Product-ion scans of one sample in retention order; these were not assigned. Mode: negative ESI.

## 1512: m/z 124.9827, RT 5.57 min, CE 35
#,m/z,I
1,61.987,100
2,63.479,8
3,93.974,7
4,81.746,7
5,70.437,7
6,121.501,7
7,89.022,7
8,93.231,7
9,63.861,7
10,51.865,7
11,79.503,7
12,58.640,6

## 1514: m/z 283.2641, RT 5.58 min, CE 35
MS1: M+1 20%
#,m/z,I
1,283.264,100

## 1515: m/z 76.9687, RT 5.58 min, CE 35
#,m/z,I
1,76.969,100
2,59.984,4
3,59.966,3

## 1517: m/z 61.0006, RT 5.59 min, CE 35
#,m/z,I
1,60.992,100

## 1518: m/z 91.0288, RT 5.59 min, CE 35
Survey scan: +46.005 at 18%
#,m/z,I
1,91.029,100
2,74.990,42
3,50.002,22
4,59.966,8
5,75.961,8
6,64.018,4
7,62.088,2

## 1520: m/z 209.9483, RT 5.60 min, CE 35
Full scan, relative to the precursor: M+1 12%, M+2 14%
#,m/z,I
1,61.987,100
2,209.949,50
3,156.012,2
4,141.001,2

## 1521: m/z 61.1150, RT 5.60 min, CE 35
#,m/z,I
1,60.992,100

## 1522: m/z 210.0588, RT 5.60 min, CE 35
#,m/z,I
1,61.987,100
2,210.059,2
3,141.001,2
4,156.012,2

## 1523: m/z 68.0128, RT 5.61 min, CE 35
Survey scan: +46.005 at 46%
#,m/z,I
1,68.013,100
2,50.002,46
3,65.997,3
4,54.851,2
5,54.178,2

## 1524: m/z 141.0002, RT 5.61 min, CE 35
#,m/z,I
1,141.001,100
2,63.961,96
3,74.993,91
4,93.033,23
5,61.987,22
6,94.051,19
7,138.135,18
8,131.992,16

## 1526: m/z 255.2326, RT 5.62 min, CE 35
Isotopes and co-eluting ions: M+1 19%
#,m/z,I
1,255.233,100

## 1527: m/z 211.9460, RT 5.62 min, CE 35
#,m/z,I
1,64.969,100
2,148.112,60
3,63.961,44
4,141.001,41
5,146.096,36
6,92.049,27
7,136.043,22
8,156.011,19
9,61.987,5
10,134.027,4
11,93.033,3

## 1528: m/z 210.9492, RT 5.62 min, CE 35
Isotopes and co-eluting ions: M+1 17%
#,m/z,I
1,61.987,100
2,210.949,38
3,64.969,35
4,148.112,22
5,63.961,19
6,146.097,14
7,141.001,14
8,92.049,11
9,136.043,8
10,156.012,8
11,62.984,2
12,134.027,1
13,93.033,1

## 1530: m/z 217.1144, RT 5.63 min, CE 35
#,m/z,I
1,188.894,100
2,126.904,94
3,124.890,91
4,61.987,62
5,145.012,58
6,56.902,45

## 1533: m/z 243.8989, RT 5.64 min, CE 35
#,m/z,I
1,61.987,100
2,243.899,32
3,197.906,27
4,151.912,3

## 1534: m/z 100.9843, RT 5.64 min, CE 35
#,m/z,I
1,56.995,100
2,95.928,39
3,60.992,36
4,61.987,35
5,58.029,35
6,86.978,31
7,86.088,26

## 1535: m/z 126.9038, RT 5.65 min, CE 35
#,m/z,I
1,126.904,100
2,68.932,1
3,83.049,1
4,94.963,1
5,95.961,1
6,83.926,1

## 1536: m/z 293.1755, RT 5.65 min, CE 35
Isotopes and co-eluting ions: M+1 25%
#,m/z,I
1,221.154,100
2,236.105,76
3,220.146,43
4,293.178,29
5,61.987,11
6,146.965,7
7,192.115,6
8,71.013,4
9,79.956,3
10,96.959,3
11,207.139,2
12,177.091,2
13,226.907,2
14,124.063,2
15,73.066,2
16,272.216,2
17,229.921,2
18,217.852,2
19,80.002,2

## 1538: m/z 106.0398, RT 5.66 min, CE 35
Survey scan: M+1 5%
#,m/z,I
1,106.040,100
2,65.013,14
3,64.018,11
4,59.995,3
5,79.029,1

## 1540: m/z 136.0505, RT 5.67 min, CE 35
#,m/z,I
1,136.051,100
2,61.987,79
3,118.040,75
4,109.941,58
5,65.013,55
6,133.053,49

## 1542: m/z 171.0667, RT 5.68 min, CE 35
#,m/z,I
1,171.067,100
2,96.959,60
3,144.056,46
4,65.013,44
5,130.040,25
6,127.075,25
7,127.112,22
8,105.045,17
9,83.049,17
10,89.013,15
11,75.972,14
12,165.917,14
13,153.091,14
14,81.044,12
15,72.092,12

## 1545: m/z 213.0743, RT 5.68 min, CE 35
#,m/z,I
1,213.078,100
2,64.969,20
3,149.116,11
4,63.961,10
5,147.100,6
6,142.004,4
7,141.001,3
8,93.053,3
9,92.049,3
10,136.043,3
11,157.015,2
12,137.046,2
13,156.012,2
14,65.968,1
15,148.112,1
16,146.096,1
17,66.965,1
18,65.957,1
19,134.027,1

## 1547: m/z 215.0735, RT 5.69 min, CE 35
#,m/z,I
1,215.074,100
2,66.965,20
3,149.116,12
4,65.957,10
5,147.100,9
6,144.000,5
7,144.008,5
8,142.996,4
9,93.053,4
10,159.011,3
11,138.039,3
12,186.897,2
13,92.049,2
14,171.102,2
15,122.893,2
16,158.007,2
17,139.042,2
18,171.020,1
19,172.003,1
20,126.904,1
21,153.091,1
22,114.935,1
23,94.037,1
24,136.022,1
25,148.112,1
26,116.934,1
27,79.956,1
28,51.066,1
29,75.887,1

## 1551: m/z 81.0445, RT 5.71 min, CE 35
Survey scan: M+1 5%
#,m/z,I
1,81.045,100
2,65.013,16
3,64.018,5
4,75.886,1
5,73.978,1
6,75.888,1

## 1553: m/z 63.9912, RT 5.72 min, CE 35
#,m/z,I
1,63.991,100

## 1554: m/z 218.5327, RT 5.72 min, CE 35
#,m/z,I
1,85.028,100
2,83.049,64
3,145.050,34
4,87.094,32
5,51.958,29

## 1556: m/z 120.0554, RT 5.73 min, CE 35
#,m/z,I
1,120.056,100
2,61.987,22
3,65.997,4
4,79.029,3
5,65.013,3

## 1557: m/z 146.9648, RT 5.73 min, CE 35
#,m/z,I
1,61.987,100

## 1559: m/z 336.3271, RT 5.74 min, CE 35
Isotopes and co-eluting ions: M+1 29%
#,m/z,I
1,336.327,100
2,274.881,8
3,58.029,7
4,318.888,6
5,317.893,4
6,75.966,2
7,61.987,2
8,204.077,2
9,130.888,2
10,160.066,2
11,71.930,2
12,64.068,2
13,54.057,2
14,168.177,2
15,91.885,2

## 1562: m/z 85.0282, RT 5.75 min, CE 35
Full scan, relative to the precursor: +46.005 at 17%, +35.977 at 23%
#,m/z,I
1,85.028,100
2,68.955,27
3,53.966,6

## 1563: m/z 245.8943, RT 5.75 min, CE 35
#,m/z,I
1,61.987,100
2,245.894,26
3,199.901,25
4,63.991,2
5,153.908,2
6,121.918,1

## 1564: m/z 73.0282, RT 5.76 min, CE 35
#,m/z,I
1,73.028,100
2,63.879,1

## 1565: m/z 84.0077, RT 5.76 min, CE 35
#,m/z,I
1,57.033,100
2,81.053,54
3,59.010,53
4,50.002,51

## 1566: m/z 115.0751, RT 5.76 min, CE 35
#,m/z,I
1,115.075,100
2,71.049,32
3,59.013,9
4,73.039,9
5,71.012,6
6,89.013,5
7,107.960,5
8,67.991,5
9,55.073,4

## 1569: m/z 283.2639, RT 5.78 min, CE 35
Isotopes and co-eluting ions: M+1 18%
#,m/z,I
1,283.264,100

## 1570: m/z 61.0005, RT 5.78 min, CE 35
#,m/z,I
1,60.992,100

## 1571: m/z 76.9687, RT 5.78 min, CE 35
#,m/z,I
1,76.969,100
2,59.984,5
3,59.966,4

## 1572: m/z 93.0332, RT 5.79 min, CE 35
#,m/z,I
1,93.033,100
2,65.013,4
3,73.010,3
4,74.990,2
5,65.038,2
6,65.997,1
7,66.017,1

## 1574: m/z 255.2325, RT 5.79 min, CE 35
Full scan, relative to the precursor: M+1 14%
#,m/z,I
1,255.233,100

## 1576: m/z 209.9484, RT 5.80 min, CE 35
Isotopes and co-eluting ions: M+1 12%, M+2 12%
#,m/z,I
1,61.987,100
2,209.948,49
3,141.000,2
4,156.011,2

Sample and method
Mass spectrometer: Q Exactive
Study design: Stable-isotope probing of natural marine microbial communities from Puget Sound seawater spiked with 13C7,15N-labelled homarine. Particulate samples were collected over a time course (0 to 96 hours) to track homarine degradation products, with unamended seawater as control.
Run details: setting: Puget Sound seawater, 8 m depth, summer; treatment: 13C7,15N-labelled homarine; method: HILIC negative mode DDA; time: 6 hours; latitude and longitude as deposited: 48.15 N, 123.01 W; dose: 90 nM; material: marine particulate matter on filter
Project: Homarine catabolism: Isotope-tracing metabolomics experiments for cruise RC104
